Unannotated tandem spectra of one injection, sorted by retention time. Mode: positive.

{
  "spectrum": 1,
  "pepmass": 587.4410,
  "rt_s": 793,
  "peak_list": [[587.4322, 100], [570.4638, 29], [542.4680, 39], [529.4454, 35], [528.4421, 27], [527.4495, 23], [527.4314, 22], [524.4504, 24], [515.4454, 21], [505.2960, 22], [503.2574, 21], [499.4397, 27], [484.8300, 24], [365.8083, 21], [361.2110, 32], [339.1995, 28], [331.0770, 25], [308.1116, 21], [271.1091, 22], [167.1040, 25], [149.1350, 22], [138.1037, 25], [127.1138, 22], [123.0773, 20], [123.0478, 24], [111.0822, 29], [109.1019, 50], [97.0729, 75]]
}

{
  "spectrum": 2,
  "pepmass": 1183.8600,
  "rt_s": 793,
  "peak_list": [[1183.8759, 100], [1137.4657, 9], [1100.4541, 8], [1097.8951, 8], [808.7342, 10], [752.0463, 16], [729.4716, 18], [615.4273, 9], [524.6390, 9]]
}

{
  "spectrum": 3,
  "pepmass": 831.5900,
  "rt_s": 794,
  "peak_list": [[831.5893, 53], [813.6907, 7], [796.5987, 9], [791.3954, 6], [771.6368, 7], [760.5483, 6], [703.8946, 9], [653.5918, 5], [617.5273, 5], [613.5204, 5], [598.3773, 8], [587.4427, 6], [503.1880, 5], [503.1051, 16], [445.3870, 5], [429.0897, 12], [377.2203, 8], [369.1258, 6], [356.0795, 16], [355.0730, 100], [319.2220, 5], [296.1070, 11], [281.0516, 13], [247.1591, 6], [189.1250, 5], [175.1326, 5], [173.1169, 6], [131.0725, 6]]
}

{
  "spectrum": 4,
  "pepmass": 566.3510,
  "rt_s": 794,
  "peak_list": [[566.3563, 100], [548.4124, 15], [518.4333, 14], [444.8194, 11], [434.3948, 11], [431.3836, 12], [368.7890, 12], [365.3428, 20], [348.2838, 11], [348.1321, 11], [328.3239, 10], [305.2527, 20], [294.3053, 18], [294.2053, 20], [281.2614, 20], [275.8177, 12], [263.2348, 13], [239.1474, 15], [206.1592, 13], [181.1607, 11], [179.1404, 10], [175.1096, 11], [161.1305, 11], [121.1010, 17], [117.0908, 15], [109.1030, 11], [107.0907, 18], [59.0440, 10]]
}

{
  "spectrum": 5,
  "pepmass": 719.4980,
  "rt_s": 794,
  "peak_list": [[719.4911, 90], [661.5536, 27], [661.4539, 16], [620.1802, 31], [617.5050, 19], [610.8356, 14], [587.4194, 15], [582.3229, 17], [578.5446, 22], [578.5226, 27], [572.4458, 19], [571.5574, 18], [531.4422, 39], [500.3664, 15], [491.3320, 19], [466.2209, 22], [441.3101, 31], [389.3138, 17], [361.1723, 16], [326.1684, 17], [303.2298, 36], [301.0794, 100], [289.2546, 25], [260.1818, 17], [177.1208, 44], [165.1279, 20], [149.0917, 14], [113.1355, 24]]
}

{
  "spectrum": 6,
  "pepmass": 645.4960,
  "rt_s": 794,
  "peak_list": [[633.4080, 43], [609.4283, 43], [585.4833, 45], [585.4620, 39], [585.4136, 73], [583.5558, 43], [581.4756, 54], [568.4893, 50], [557.4826, 41], [540.4407, 45], [516.4617, 48], [516.4157, 39], [503.4047, 64], [501.4294, 64], [457.3383, 100], [386.1973, 45], [379.2587, 48], [348.1750, 46], [235.0826, 55], [227.1859, 43], [219.0472, 55], [208.1041, 41], [179.1500, 84], [179.0760, 61], [157.1251, 50], [123.1187, 46], [107.0869, 88], [99.1214, 48]]
}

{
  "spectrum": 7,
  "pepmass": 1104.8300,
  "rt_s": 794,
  "peak_list": [[1104.8326, 100], [1088.8195, 23], [1069.7465, 15], [1047.8143, 12], [853.5473, 13], [807.7113, 26], [786.9857, 21], [776.4854, 19], [729.3165, 14], [693.4264, 20], [687.4436, 13], [685.4581, 12], [603.4841, 15], [359.2663, 13], [315.2443, 17], [227.2096, 12], [227.2004, 57], [212.1047, 12]]
}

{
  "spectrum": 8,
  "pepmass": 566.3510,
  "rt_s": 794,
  "peak_list": [[533.1865, 32], [532.4726, 29], [530.2842, 29], [520.4004, 69], [507.4645, 29], [469.2100, 58], [443.8012, 66], [443.6729, 100], [441.8143, 32], [441.2964, 55], [441.2171, 29], [399.1388, 34], [388.7835, 34], [357.3099, 32], [339.2330, 45], [325.3191, 35], [294.2785, 39], [279.8976, 29], [262.2487, 29], [231.2153, 40], [225.1817, 31], [179.1144, 40], [147.0613, 42], [143.1426, 52], [137.0654, 45], [123.0841, 37]]
}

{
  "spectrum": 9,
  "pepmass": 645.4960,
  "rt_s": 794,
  "peak_list": [[627.5153, 42], [618.3066, 45], [610.5660, 83], [610.5281, 70], [610.4402, 57], [604.5030, 49], [603.9083, 59], [587.4775, 40], [587.1572, 98], [585.4901, 62], [585.4528, 40], [583.4551, 38], [559.4778, 47], [556.4316, 53], [531.3988, 49], [527.4059, 38], [485.4135, 53], [478.4374, 70], [473.3402, 49], [460.3482, 36], [375.3604, 100], [361.2811, 36], [349.1182, 38], [253.1013, 43], [238.1555, 38], [153.0406, 40], [137.0514, 40], [133.0900, 79]]
}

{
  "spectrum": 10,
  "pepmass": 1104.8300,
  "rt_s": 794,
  "peak_list": [[1087.7802, 49], [1069.6848, 54], [1042.6086, 54], [1031.6860, 49], [1004.6883, 100], [744.6763, 73], [728.5114, 92], [712.5089, 57], [703.5133, 49], [687.5186, 73], [686.4346, 62], [633.4747, 59], [593.5533, 81], [421.1175, 78], [265.0981, 51], [117.0900, 57]]
}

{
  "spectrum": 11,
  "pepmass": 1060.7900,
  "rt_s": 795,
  "peak_list": [[1044.7654, 9], [911.6833, 13], [901.6674, 11], [874.6012, 49], [756.5223, 9], [723.2344, 12], [677.3475, 11], [646.5257, 15], [533.0812, 12], [490.4428, 10], [435.2095, 9], [359.2863, 10], [321.1296, 9], [320.2246, 10], [320.1927, 17], [303.1647, 20], [231.1992, 9], [228.2029, 19], [227.2185, 21], [227.2005, 100], [226.1905, 12], [211.1337, 27], [81.0746, 10]]
}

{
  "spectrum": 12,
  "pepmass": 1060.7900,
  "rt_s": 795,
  "peak_list": [[1055.2893, 9], [1043.8462, 9], [1043.7859, 10], [1024.8126, 8], [1018.5731, 10], [934.4461, 11], [863.9968, 8], [844.4645, 8], [824.2866, 11], [770.9097, 14], [768.2199, 8], [740.0611, 12], [724.6194, 12], [664.6349, 8], [643.5219, 9], [571.3716, 8], [509.7777, 10], [505.4034, 8], [497.3115, 8], [318.2895, 10], [271.2220, 9], [231.0508, 8], [228.2124, 12], [227.1982, 100], [173.1540, 9]]
}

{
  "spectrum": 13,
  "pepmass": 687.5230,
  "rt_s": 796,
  "peak_list": [[670.5447, 42], [634.5634, 44], [621.4073, 44], [616.4934, 41], [606.9578, 54], [601.4872, 47], [599.5698, 36], [573.5067, 61], [569.4479, 46], [545.4650, 46], [545.4117, 41], [532.3802, 42], [529.4756, 36], [520.3071, 36], [474.4114, 41], [447.2938, 47], [419.2106, 56], [411.3780, 36], [273.0770, 92], [251.1261, 36], [249.1542, 100], [241.2466, 36], [205.0864, 47], [175.1285, 34], [151.0693, 36], [135.0853, 42], [109.1019, 34], [108.0934, 41]]
}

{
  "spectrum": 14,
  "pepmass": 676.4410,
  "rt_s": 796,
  "peak_list": [[660.3864, 66], [659.4882, 54], [636.2924, 63], [592.4269, 60], [575.4863, 57], [575.4570, 57], [572.4944, 57], [571.5932, 77], [559.5126, 94], [547.4707, 60], [546.4319, 60], [537.4896, 57], [507.2553, 89], [445.3860, 80], [421.2572, 63], [341.2284, 83], [257.0879, 57], [255.1463, 54], [250.9089, 100], [237.1226, 89], [221.2288, 57], [197.0855, 57], [167.0700, 51], [159.1127, 60], [153.1218, 63], [124.0785, 57], [102.0916, 86], [95.0826, 54]]
}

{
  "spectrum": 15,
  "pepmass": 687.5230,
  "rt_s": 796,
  "peak_list": [[687.5203, 100], [669.5723, 20], [627.4935, 36], [589.4462, 20], [588.4885, 28], [538.6190, 22], [525.4394, 15], [516.3462, 13], [503.2989, 11], [441.2799, 15], [405.7779, 17], [371.1700, 19], [365.3550, 28], [338.7170, 12], [317.2100, 12], [295.1375, 17], [276.2025, 22], [265.2114, 11], [249.1060, 18], [236.1494, 13], [217.1465, 24], [215.0949, 13], [207.1324, 16], [165.0881, 20], [149.1334, 12], [117.0987, 15], [115.0767, 12], [99.0874, 17]]
}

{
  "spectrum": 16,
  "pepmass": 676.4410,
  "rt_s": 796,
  "peak_list": [[676.4315, 100], [669.4918, 21], [636.3997, 16], [618.5208, 18], [618.4600, 16], [615.5385, 26], [592.4599, 17], [591.5303, 22], [553.4766, 21], [546.4528, 18], [533.4364, 17], [531.4451, 20], [486.4734, 19], [460.4286, 28], [458.4170, 19], [389.2401, 18], [297.1906, 16], [284.1743, 18], [269.0575, 21], [207.1322, 16], [161.1314, 22], [153.0468, 19], [140.0828, 21], [137.1376, 15], [107.0850, 21], [97.0727, 25], [84.9138, 25], [69.0432, 16]]
}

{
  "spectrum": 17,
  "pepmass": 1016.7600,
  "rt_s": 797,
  "peak_list": [[1016.7516, 100], [993.6207, 1], [989.5289, 2], [955.6744, 1], [936.9603, 1], [803.9189, 1], [773.5119, 1], [714.5446, 1], [676.5043, 1], [601.4289, 1], [595.3962, 1], [561.3138, 1], [542.4232, 1], [526.4874, 1], [465.3522, 1], [377.2486, 1], [374.2957, 1], [359.3005, 1], [315.2574, 1], [307.2221, 4], [272.1797, 1], [228.2084, 3], [228.1980, 1], [227.2037, 18], [227.1615, 1]]
}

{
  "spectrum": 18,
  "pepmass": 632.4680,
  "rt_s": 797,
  "peak_list": [[632.4750, 100], [615.5141, 3], [603.4131, 3], [597.5718, 3], [587.5696, 3], [573.4871, 3], [573.4475, 9], [571.4808, 5], [570.4822, 3], [569.3809, 5], [519.4393, 7], [501.4708, 3], [475.4093, 6], [450.9056, 5], [446.7864, 4], [432.4025, 3], [419.3702, 3], [366.3740, 3], [359.0663, 4], [348.2092, 3], [347.2358, 5], [347.0096, 6], [333.2803, 3], [323.1941, 3], [309.0735, 3], [289.1708, 3], [275.1905, 3], [137.1351, 3]]
}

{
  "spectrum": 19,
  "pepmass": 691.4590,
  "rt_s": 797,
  "peak_list": [[691.4557, 100], [673.4462, 2], [654.9072, 2], [631.4928, 7], [629.5808, 3], [627.1411, 3], [593.3688, 3], [591.8763, 2], [588.5162, 2], [583.1541, 3], [574.4916, 3], [562.4516, 2], [546.3238, 2], [543.4368, 3], [503.4420, 4], [497.6569, 3], [446.3782, 3], [445.3994, 3], [428.1890, 3], [416.3426, 2], [407.6579, 2], [330.2252, 5], [320.2023, 4], [283.2677, 6], [255.2358, 5], [143.1008, 3], [138.0698, 2], [100.1177, 3]]
}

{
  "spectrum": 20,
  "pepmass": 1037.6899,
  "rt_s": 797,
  "peak_list": [[1002.5880, 44], [997.1400, 49], [993.4744, 44], [980.5858, 54], [977.8505, 46], [949.5037, 100], [867.6013, 49], [699.3005, 49], [689.0851, 83], [645.4790, 88], [620.4005, 81], [604.4634, 59], [441.2263, 49], [205.0377, 49], [145.0913, 49]]
}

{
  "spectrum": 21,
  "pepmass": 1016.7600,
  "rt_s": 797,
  "peak_list": [[1016.7477, 100], [1009.2766, 1], [1000.7401, 1], [999.6689, 1], [847.6123, 1], [797.1034, 1], [729.1217, 1], [522.6116, 1], [375.3005, 1], [360.2928, 1], [228.2088, 1], [227.2044, 15], [227.1932, 5], [223.1461, 1]]
}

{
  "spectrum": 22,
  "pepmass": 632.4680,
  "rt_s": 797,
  "peak_list": [[615.5782, 33], [604.4224, 37], [600.3634, 41], [597.4373, 54], [592.5036, 97], [577.3806, 50], [573.4840, 100], [572.4570, 36], [569.4086, 37], [559.4731, 36], [556.6463, 44], [553.4099, 60], [546.4100, 47], [532.4589, 66], [531.4070, 51], [517.4766, 46], [515.4648, 33], [485.4884, 51], [474.4079, 41], [473.3937, 37], [447.3119, 39], [443.4324, 34], [376.2902, 36], [303.2371, 37], [297.2786, 47], [179.0690, 57], [163.0779, 34], [134.1069, 33]]
}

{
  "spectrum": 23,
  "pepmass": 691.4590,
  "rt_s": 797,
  "peak_list": [[691.4579, 100], [649.5539, 3], [638.3405, 2], [629.5956, 2], [629.5737, 4], [629.1860, 2], [617.2834, 2], [611.5859, 3], [577.4764, 3], [573.4423, 2], [551.5042, 3], [548.1921, 2], [535.4842, 2], [504.3689, 2], [441.2823, 3], [434.2880, 2], [431.3724, 2], [423.2139, 2], [399.3145, 2], [377.3193, 2], [291.2760, 2], [283.2615, 2], [277.2043, 2], [221.1150, 2], [199.1272, 2], [137.1020, 7], [115.0800, 2], [88.0431, 3]]
}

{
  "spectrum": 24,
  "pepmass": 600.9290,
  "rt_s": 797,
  "peak_list": [[565.4511, 66], [558.4786, 71], [541.4628, 66], [540.4835, 66], [538.4299, 55], [513.4525, 97], [487.3285, 68], [434.3833, 68], [431.3817, 53], [418.3357, 82], [415.2414, 53], [349.1916, 53], [322.2560, 58], [295.1616, 76], [281.1490, 53], [249.2200, 50], [247.1620, 63], [215.1748, 53], [206.1329, 58], [191.9392, 84], [177.1153, 100], [177.0965, 53], [175.1047, 53], [157.1210, 58], [147.1125, 87], [127.0504, 63], [123.0886, 84], [89.0594, 63]]
}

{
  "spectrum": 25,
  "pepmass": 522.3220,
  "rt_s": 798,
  "peak_list": [[504.4939, 57], [487.4539, 37], [478.2972, 37], [461.3652, 100], [424.3639, 43], [418.0244, 41], [361.3628, 51], [343.2774, 43], [333.3091, 55], [294.9364, 37], [293.2430, 37], [261.0839, 63], [253.1152, 61], [235.2190, 41], [229.1628, 43], [225.0236, 41], [223.1752, 39], [209.1288, 69], [193.1988, 67], [165.1658, 90], [155.0976, 37], [151.1304, 45], [149.1309, 37], [123.0784, 80], [114.0662, 53], [89.0620, 65], [83.0836, 53]]
}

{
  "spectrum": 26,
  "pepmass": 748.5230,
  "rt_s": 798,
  "peak_list": [[732.6591, 19], [730.6306, 16], [708.0787, 20], [706.4672, 20], [702.4763, 19], [689.5121, 27], [679.4855, 20], [666.4556, 36], [647.3334, 26], [590.5157, 37], [584.3770, 20], [541.2098, 20], [528.3270, 26], [507.3486, 52], [488.3127, 100], [463.3598, 28], [446.2812, 16], [438.3238, 16], [389.3066, 19], [320.2675, 23], [273.1919, 40], [237.1534, 16], [237.0801, 16], [186.1235, 16], [183.1055, 26], [181.0909, 16], [157.1003, 16], [117.0861, 20]]
}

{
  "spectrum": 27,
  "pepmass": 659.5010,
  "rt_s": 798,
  "peak_list": [[642.4250, 27], [603.3356, 70], [597.5707, 33], [597.5259, 58], [597.4079, 30], [585.4863, 33], [571.5197, 37], [567.6047, 31], [557.4510, 27], [511.4946, 30], [501.3916, 44], [491.2800, 69], [491.2481, 26], [475.4239, 69], [441.2704, 32], [438.2847, 35], [433.3677, 28], [417.3454, 25], [364.2696, 27], [267.1597, 30], [265.1715, 26], [259.1125, 100], [235.0923, 25], [177.1140, 25], [133.0861, 41], [123.0804, 25], [101.0632, 28], [99.0811, 27]]
}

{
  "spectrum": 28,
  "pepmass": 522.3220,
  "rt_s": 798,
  "peak_list": [[481.1938, 37], [463.4975, 38], [459.3852, 38], [406.9859, 60], [351.2050, 35], [324.8260, 100], [319.2904, 37], [317.2108, 38], [294.1577, 63], [275.2810, 40], [243.0935, 48], [225.1909, 40], [207.1734, 52], [193.1264, 35], [187.0807, 73], [181.0966, 44], [170.1109, 35], [168.1457, 63], [163.1189, 40], [159.1270, 94], [151.1487, 56], [137.1329, 37], [123.1173, 71], [109.1079, 35], [109.1003, 63], [95.0850, 48], [94.0745, 50], [89.0613, 96]]
}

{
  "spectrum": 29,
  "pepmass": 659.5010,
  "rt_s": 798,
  "peak_list": [[637.4088, 35], [623.6401, 68], [616.5491, 64], [615.4186, 42], [599.5008, 69], [597.5689, 34], [597.5317, 41], [597.4872, 44], [571.5106, 100], [559.4958, 37], [536.9008, 41], [532.4254, 41], [531.4065, 37], [460.2913, 49], [405.3127, 39], [393.2932, 35], [320.3178, 56], [319.1454, 41], [275.1869, 63], [251.0944, 42], [238.0771, 46], [235.1006, 52], [193.0826, 39], [193.0506, 44], [177.1239, 37], [177.0923, 39], [176.1291, 32], [147.1154, 49]]
}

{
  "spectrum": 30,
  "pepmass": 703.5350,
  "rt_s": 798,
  "peak_list": [[685.5662, 48], [663.4382, 82], [655.3831, 44], [644.5194, 50], [641.5735, 58], [639.5444, 58], [603.4130, 50], [601.6004, 66], [583.4081, 54], [575.3897, 48], [574.4503, 54], [567.3456, 76], [562.4503, 44], [557.5222, 74], [517.4762, 44], [517.4611, 46], [497.4390, 50], [488.4293, 74], [434.2797, 52], [325.2676, 42], [297.0829, 100], [276.1929, 44], [275.1901, 48], [186.1256, 48], [165.0914, 62], [156.1415, 42], [125.1423, 50], [105.0740, 52]]
}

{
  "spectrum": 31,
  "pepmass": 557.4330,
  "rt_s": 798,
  "peak_list": [[540.5071, 100], [540.4807, 21], [522.5043, 18], [521.4737, 27], [512.4052, 15], [511.4142, 15], [495.4671, 33], [431.3793, 14], [430.3875, 17], [306.2409, 16], [300.2597, 18], [296.1694, 24], [282.2944, 38], [282.2810, 25], [270.2839, 19], [268.2633, 64], [264.2647, 30], [259.0896, 15], [258.2610, 31], [239.1740, 20], [227.1245, 17], [210.1913, 19], [199.1493, 14], [193.1680, 50], [179.1109, 20], [155.9583, 14]]
}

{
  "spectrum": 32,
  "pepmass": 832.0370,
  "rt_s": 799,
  "peak_list": [[705.2508, 7], [645.4784, 5], [643.5964, 5], [632.4852, 6], [630.5466, 6], [617.5388, 8], [596.4877, 10], [593.5438, 6], [578.1248, 6], [577.1174, 9], [560.9138, 5], [518.5662, 6], [515.4751, 9], [429.0948, 5], [396.3055, 5], [379.2598, 8], [355.0721, 100], [350.2200, 5], [348.2963, 5], [281.0523, 17], [266.9975, 6], [221.0931, 9], [221.0855, 10], [194.0987, 5], [185.1600, 5], [175.1394, 5], [115.0747, 7], [59.0538, 9]]
}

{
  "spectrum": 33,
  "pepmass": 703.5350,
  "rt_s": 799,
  "peak_list": [[703.5339, 100], [686.5265, 17], [667.5329, 6], [646.5468, 11], [644.5359, 7], [643.5297, 6], [640.5895, 7], [632.4834, 11], [590.4616, 9], [574.4681, 7], [563.5053, 19], [507.4337, 6], [495.4546, 16], [463.4164, 6], [461.3867, 7], [431.1214, 20], [416.3177, 6], [370.3065, 6], [365.2689, 8], [336.2535, 8], [323.2308, 16], [317.2737, 6], [294.9142, 6], [251.1335, 15], [251.0904, 12], [167.0683, 6], [127.1055, 7], [95.0879, 7]]
}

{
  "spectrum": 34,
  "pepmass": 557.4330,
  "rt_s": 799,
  "peak_list": [[540.5066, 73], [539.2582, 33], [522.4897, 100], [521.4932, 34], [504.5435, 25], [441.2202, 28], [435.2112, 25], [413.2628, 27], [411.9652, 42], [347.3283, 25], [314.2184, 62], [304.2857, 46], [300.2968, 48], [282.2879, 35], [282.2764, 95], [281.0537, 37], [258.2423, 30], [253.1945, 27], [252.2678, 38], [250.2526, 27], [247.2461, 34], [235.1429, 23], [179.1478, 25], [161.0926, 32], [157.1214, 24], [147.1172, 25], [133.0904, 35], [125.0610, 47]]
}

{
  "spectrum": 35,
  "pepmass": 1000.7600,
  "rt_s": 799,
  "peak_list": [[1000.7529, 100], [954.7510, 2], [942.6876, 2], [918.4074, 2], [909.6300, 4], [888.0845, 2], [764.0179, 2], [763.1736, 2], [640.8637, 2], [637.4810, 2], [527.3068, 2], [510.9852, 2], [409.3609, 2], [370.0580, 2], [227.2006, 7]]
}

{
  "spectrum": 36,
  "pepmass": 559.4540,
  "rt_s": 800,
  "peak_list": [[549.9227, 40], [541.4983, 47], [541.4169, 49], [517.2648, 45], [505.4908, 45], [475.4566, 42], [397.3531, 85], [315.1342, 55], [269.2629, 40], [268.2664, 55], [252.2681, 49], [233.1880, 53], [214.1688, 38], [200.2055, 43], [195.0587, 62], [194.0893, 100], [191.1438, 74], [187.1263, 45], [183.0639, 40], [153.0504, 38], [123.1159, 38], [123.0788, 43], [123.0372, 40], [109.1051, 51], [95.0866, 43], [90.0932, 38], [81.0703, 40], [79.0594, 38]]
}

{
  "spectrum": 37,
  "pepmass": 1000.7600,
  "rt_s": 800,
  "peak_list": [[1000.7542, 100], [983.4225, 2], [938.6239, 2], [919.5786, 2], [915.6708, 2], [911.6487, 2], [831.6241, 2], [802.4003, 2], [649.5319, 2], [496.5379, 2], [431.3368, 2], [331.0854, 2], [235.1722, 4], [227.2059, 17], [102.1332, 11]]
}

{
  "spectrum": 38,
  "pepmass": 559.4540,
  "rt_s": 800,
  "peak_list": [[542.4791, 35], [541.5197, 32], [541.4890, 30], [527.4197, 32], [519.2968, 33], [514.4592, 30], [499.4601, 37], [497.4857, 100], [488.3338, 41], [485.4119, 54], [477.3193, 30], [469.3931, 29], [433.0802, 32], [431.3893, 30], [430.3814, 60], [385.1735, 33], [357.3449, 30], [321.1290, 35], [320.0999, 40], [263.9884, 51], [249.1178, 29], [231.2007, 41], [166.1625, 33], [129.0969, 57], [111.0872, 37], [105.0690, 41], [81.0710, 32], [71.0823, 33]]
}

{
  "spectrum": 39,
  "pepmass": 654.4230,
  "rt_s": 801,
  "peak_list": [[637.4897, 26], [635.9068, 28], [621.0881, 28], [613.4746, 29], [613.4259, 29], [567.1980, 31], [559.5146, 49], [554.3220, 59], [537.4826, 29], [534.3599, 26], [501.2701, 29], [491.4483, 37], [469.2667, 32], [461.4056, 31], [390.2117, 28], [372.3481, 100], [286.1853, 28], [221.1585, 31], [212.1292, 29], [187.1472, 49], [178.0883, 44], [175.1476, 37], [161.1278, 26], [156.0998, 56], [74.1001, 38]]
}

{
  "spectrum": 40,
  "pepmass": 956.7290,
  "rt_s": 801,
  "peak_list": [[956.7416, 100], [929.5826, 3], [921.1886, 3], [912.6513, 3], [877.6223, 4], [871.7377, 4], [841.5430, 5], [763.7635, 5], [749.4744, 3], [725.8186, 4], [597.3969, 5], [550.5002, 4], [534.4345, 13], [529.4490, 3], [523.3743, 6], [491.3696, 6], [437.8145, 5], [384.2471, 4], [333.0681, 6], [271.2221, 4], [235.1305, 3], [228.2057, 5], [197.1468, 3], [193.1218, 4], [175.1386, 4], [134.0943, 3], [97.0674, 3]]
}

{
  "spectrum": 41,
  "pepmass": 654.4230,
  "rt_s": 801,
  "peak_list": [[619.4679, 40], [589.5275, 57], [576.8967, 41], [573.9774, 38], [572.9646, 38], [555.5361, 85], [536.9478, 38], [525.1907, 38], [524.1630, 51], [514.3246, 74], [511.8288, 45], [502.3815, 79], [489.4274, 58], [484.4711, 100], [469.7242, 40], [467.3616, 41], [450.4018, 38], [442.2336, 58], [409.4276, 41], [363.2517, 41], [351.2581, 45], [334.2113, 91], [293.2068, 40], [275.1665, 57], [247.2460, 47], [233.1852, 55], [155.1086, 38], [145.1024, 49]]
}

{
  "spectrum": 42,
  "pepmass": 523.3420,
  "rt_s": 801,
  "peak_list": [[523.3346, 50], [497.2820, 52], [495.4245, 28], [488.3744, 33], [467.3127, 38], [442.0742, 52], [367.8100, 41], [367.7708, 28], [327.1445, 42], [220.1050, 33], [217.1966, 33], [207.2236, 28], [207.1499, 72], [181.0754, 28], [173.1369, 34], [164.0427, 28], [163.1529, 100], [151.1524, 33], [137.1377, 31], [119.0858, 28], [109.0994, 28], [101.0265, 67], [89.0567, 41], [83.0877, 31]]
}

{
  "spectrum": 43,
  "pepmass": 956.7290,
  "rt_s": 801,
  "peak_list": [[956.7171, 100], [939.6414, 2], [938.7800, 2], [938.5590, 2], [934.6622, 2], [905.6713, 2], [876.6452, 2], [843.4885, 2], [834.9463, 4], [834.0333, 2], [729.4835, 2], [723.5660, 3], [607.8503, 2], [555.7920, 2], [549.1201, 3], [461.2022, 2], [445.4226, 2], [419.2117, 2], [387.1501, 2], [353.1786, 2], [334.1779, 2], [256.1638, 2], [233.1749, 5], [228.2211, 4], [228.1987, 2], [227.2010, 2], [218.1642, 2], [193.1237, 2]]
}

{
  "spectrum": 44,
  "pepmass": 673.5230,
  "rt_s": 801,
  "peak_list": [[658.4536, 41], [655.5574, 93], [638.5198, 46], [633.4415, 39], [629.5284, 74], [627.5190, 34], [627.1631, 39], [614.3523, 62], [600.5466, 36], [559.4278, 41], [527.4319, 43], [516.4114, 39], [477.0165, 39], [458.3943, 100], [447.3194, 34], [443.4355, 67], [396.3535, 74], [391.0869, 41], [321.1118, 67], [273.2177, 33], [251.1360, 66], [233.1816, 36], [202.1145, 43], [175.1355, 36], [157.1256, 74], [123.0827, 82], [106.9725, 56], [89.0664, 54]]
}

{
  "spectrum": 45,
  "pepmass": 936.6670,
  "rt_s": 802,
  "peak_list": [[936.6675, 100], [905.4373, 2], [904.6000, 3], [855.9315, 3], [811.5054, 3], [677.4626, 3], [665.5161, 3], [523.2782, 2], [502.2486, 2], [496.3266, 2], [491.4041, 3], [441.2553, 4], [399.2232, 3], [365.1506, 3], [291.1261, 2], [255.1524, 3], [237.1545, 4], [175.1313, 3], [175.0837, 5], [109.1027, 3]]
}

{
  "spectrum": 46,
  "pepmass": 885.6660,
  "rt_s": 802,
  "peak_list": [[885.6598, 100], [867.6516, 12], [863.2855, 6], [842.3925, 7], [839.5550, 5], [823.5850, 6], [767.2623, 5], [745.6008, 6], [744.4253, 5], [737.4832, 7], [717.2409, 5], [711.5631, 7], [705.4078, 5], [681.5286, 5], [655.5219, 6], [621.3755, 5], [619.4190, 9], [571.4807, 7], [547.2527, 7], [441.3408, 6], [404.3100, 6], [265.1681, 8], [261.2330, 14], [251.1197, 5], [247.1556, 5], [227.2150, 8], [227.2012, 27], [104.1094, 5]]
}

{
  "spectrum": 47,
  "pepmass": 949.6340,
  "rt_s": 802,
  "peak_list": [[949.6202, 100], [889.6140, 1], [875.6229, 1], [867.9403, 1], [851.6628, 1], [849.7465, 1], [798.5159, 1], [723.4387, 1], [665.9679, 1], [660.4247, 1], [638.7922, 1], [619.5278, 1], [613.3523, 1], [610.4091, 1], [595.3267, 1], [469.1818, 2], [394.3714, 1], [393.2137, 1], [391.2437, 1], [337.3639, 1], [255.1738, 2], [111.0776, 1]]
}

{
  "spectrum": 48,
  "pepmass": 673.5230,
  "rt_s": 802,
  "peak_list": [[656.5365, 55], [655.5309, 47], [612.5754, 29], [611.5374, 100], [585.5087, 29], [583.4703, 34], [572.9556, 31], [542.4703, 60], [535.3006, 55], [489.2616, 30], [471.4107, 32], [449.3788, 31], [445.4003, 29], [417.3343, 41], [385.2563, 35], [370.4189, 36], [365.3235, 27], [361.3011, 32], [341.0196, 66], [326.0536, 42], [307.1471, 37], [233.1758, 39], [177.1356, 54], [139.1103, 26], [124.0540, 69], [123.1187, 55], [111.1152, 27], [97.0656, 31]]
}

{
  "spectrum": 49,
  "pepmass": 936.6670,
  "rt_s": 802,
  "peak_list": [[936.6563, 100], [929.5912, 2], [920.0123, 2], [885.6942, 1], [857.5228, 2], [835.5362, 2], [831.5287, 2], [777.5342, 2], [754.3631, 2], [720.5471, 1], [711.6329, 2], [667.4382, 2], [633.5162, 3], [622.5510, 2], [613.4144, 1], [579.5172, 2], [325.1809, 4], [273.1298, 2], [153.0541, 1], [137.0962, 1]]
}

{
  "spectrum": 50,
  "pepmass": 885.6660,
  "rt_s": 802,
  "peak_list": [[885.6716, 100], [840.5424, 5], [804.6872, 2], [717.4465, 2], [701.5473, 3], [675.3944, 2], [659.4077, 2], [651.8029, 2], [584.4283, 3], [529.3596, 3], [454.2486, 3], [451.8557, 2], [426.2855, 3], [361.2934, 2], [359.2977, 2], [316.2607, 2], [288.1635, 2], [270.2286, 2], [228.2079, 5], [228.1974, 5], [227.9325, 2], [227.2106, 10], [227.1993, 25], [227.1751, 6], [149.1360, 4], [141.1633, 3], [135.0778, 2], [100.0845, 3]]
}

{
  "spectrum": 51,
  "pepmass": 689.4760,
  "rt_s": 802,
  "peak_list": [[671.5890, 40], [650.1901, 71], [648.9434, 37], [629.4891, 32], [627.4449, 74], [604.5371, 52], [573.4719, 32], [571.4483, 35], [570.2247, 32], [566.9308, 37], [565.4370, 32], [549.4976, 55], [547.4530, 34], [517.4645, 35], [448.4298, 43], [446.3972, 49], [351.2639, 34], [321.2386, 42], [319.1212, 42], [311.2911, 38], [207.1323, 42], [194.0956, 52], [193.1273, 55], [157.1125, 31], [117.0949, 40], [109.0663, 38], [101.0581, 100], [97.0734, 62]]
}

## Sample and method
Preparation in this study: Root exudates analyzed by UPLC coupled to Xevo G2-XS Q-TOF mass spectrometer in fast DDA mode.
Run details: run type: pooled QC
Data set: CoverCrop RootExudates LCMS/MS DDA
Keywords: cover crops
